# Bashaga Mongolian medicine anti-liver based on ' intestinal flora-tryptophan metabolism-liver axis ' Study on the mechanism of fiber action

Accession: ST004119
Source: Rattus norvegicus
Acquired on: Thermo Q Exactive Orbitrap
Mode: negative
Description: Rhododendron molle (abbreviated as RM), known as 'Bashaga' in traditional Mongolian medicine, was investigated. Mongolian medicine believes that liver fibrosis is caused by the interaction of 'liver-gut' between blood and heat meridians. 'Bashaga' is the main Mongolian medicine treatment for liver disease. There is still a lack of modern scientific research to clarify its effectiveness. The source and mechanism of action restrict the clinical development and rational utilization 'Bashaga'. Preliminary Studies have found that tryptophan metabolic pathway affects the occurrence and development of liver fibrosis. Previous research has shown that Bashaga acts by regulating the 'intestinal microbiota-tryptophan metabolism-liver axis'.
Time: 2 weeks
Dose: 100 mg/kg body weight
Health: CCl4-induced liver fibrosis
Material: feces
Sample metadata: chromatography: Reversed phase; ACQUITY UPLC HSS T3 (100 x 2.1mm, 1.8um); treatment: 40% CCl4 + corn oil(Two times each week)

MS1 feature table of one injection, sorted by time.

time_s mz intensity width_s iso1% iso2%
291 167.1430 2.7e5 9 - -
291 683.2466 2.4e5 9 - -
291 482.2869 2.3e5 9 - -
291 431.3487 2.1e5 6 - -
291 394.2440 2.0e5 11 - -
291 399.2364 1.9e5 19 - -
291 279.7964 1.9e5 41 - -
291 588.3142 1.8e5 9 - -
291 319.0400 1.6e5 9 - -
291 529.2835 1.5e5 17 - -
291 375.2173 1.4e5 6 - -
291 656.2287 1.4e5 9 - -
291 354.0091 1.2e5 11 - -
291 385.1679 1.1e5 15 - -
291 557.3130 8.7e4 24 - -
291 649.2665 7.9e4 9 - -
291 669.2583 7.8e4 15 - -
291 416.2265 6.9e4 13 - -
291 285.6140 6.7e4 11 - -
291 579.2623 6.1e4 13 - -
291 421.2237 5.8e4 15 - -
291 316.6362 5.6e4 19 - -
291 307.1915 4.8e4 9 - -
293 335.2225 3.6e5 11 - -
293 543.3115 3.4e5 11 44 -
293 299.1862 2.1e5 13 - -
293 685.2526 1.8e5 11 - -
293 393.2645 1.5e5 11 - -
293 306.8153 9.8e4 39 - -
295 535.3634 4.2e5 9 35 -
295 325.2016 2.3e5 31 - -
295 333.2069 2.3e5 9 - -
295 552.3183 2.2e5 13 - -
295 524.3050 1.2e5 9 - -
295 479.0981 1.2e5 9 - -
295 395.2077 7.7e4 28 - -
295 559.3481 7.5e4 24 - -
295 463.3247 5.8e4 11 - -
295 252.7774 5.0e4 37 - -
297 409.1721 5.1e5 13 - -
297 515.3011 4.9e5 11 24 -
297 361.2022 2.0e5 11 - -
297 535.2730 1.9e5 17 - -
297 911.4995 1.3e5 9 - -
297 451.2159 7.3e4 13 - -
297 580.3123 7.1e4 9 - -
297 394.2311 6.1e4 20 - -
297 457.1897 5.9e4 24 - -
297 423.2382 4.7e4 15 - -
297 601.3045 4.0e4 13 - -
299 391.2487 3.0e5 11 - -
299 369.1375 1.3e5 11 - -
299 476.2713 1.2e5 13 - -
299 401.1998 1.2e5 11 - -
299 547.3282 1.0e5 9 - -
299 363.2537 1.0e5 17 - -
299 431.2801 8.0e4 17 - -
299 549.2891 7.6e4 13 - -
299 555.3894 6.2e4 37 - -
299 387.2186 5.8e4 9 - -
299 415.2339 5.7e4 13 - -
299 478.2890 4.4e4 11 - -
302 293.1393 3.3e5 9 - -
302 222.8292 3.1e5 44 - -
302 201.8012 3.0e5 39 - -
302 337.2018 2.9e5 9 - -
302 224.8263 2.9e5 28 - -
302 255.8218 1.8e5 28 - -
302 349.2380 1.6e5 9 - -
302 237.1127 1.6e5 9 - -
302 240.9015 1.6e5 35 - -
302 279.1599 1.5e5 13 - -
302 193.8147 1.5e5 20 - -
302 727.2381 1.4e5 7 - -
302 413.1999 1.4e5 9 - -
302 176.8359 1.4e5 9 - -
302 257.8188 1.2e5 20 - -
302 439.2521 1.2e5 15 - -
302 470.2750 1.2e5 13 - -
302 226.8235 1.1e5 24 - -
302 297.1706 1.0e5 18 - -
302 449.2003 9.9e4 17 - -
302 443.2566 9.9e4 13 - -
302 271.1548 8.9e4 15 - -
302 207.9304 8.4e4 67 - -
302 146.9222 7.8e4 9 - -
302 178.8330 7.7e4 57 - -
302 254.1474 7.0e4 22 - -
302 510.2529 6.8e4 9 - -
302 339.2174 6.4e4 31 - -
302 446.2990 6.0e4 18 - -
302 633.2923 5.4e4 15 - -
302 281.7934 4.8e4 26 - -
302 215.1645 4.0e4 26 - -
304 245.8943 4.4e5 35 - -
304 566.3328 3.1e5 9 30 -
304 228.1598 2.4e5 9 - -
304 611.3444 2.3e5 28 32 -
304 741.1817 2.2e5 13 - -
304 209.9483 2.1e5 28 - -
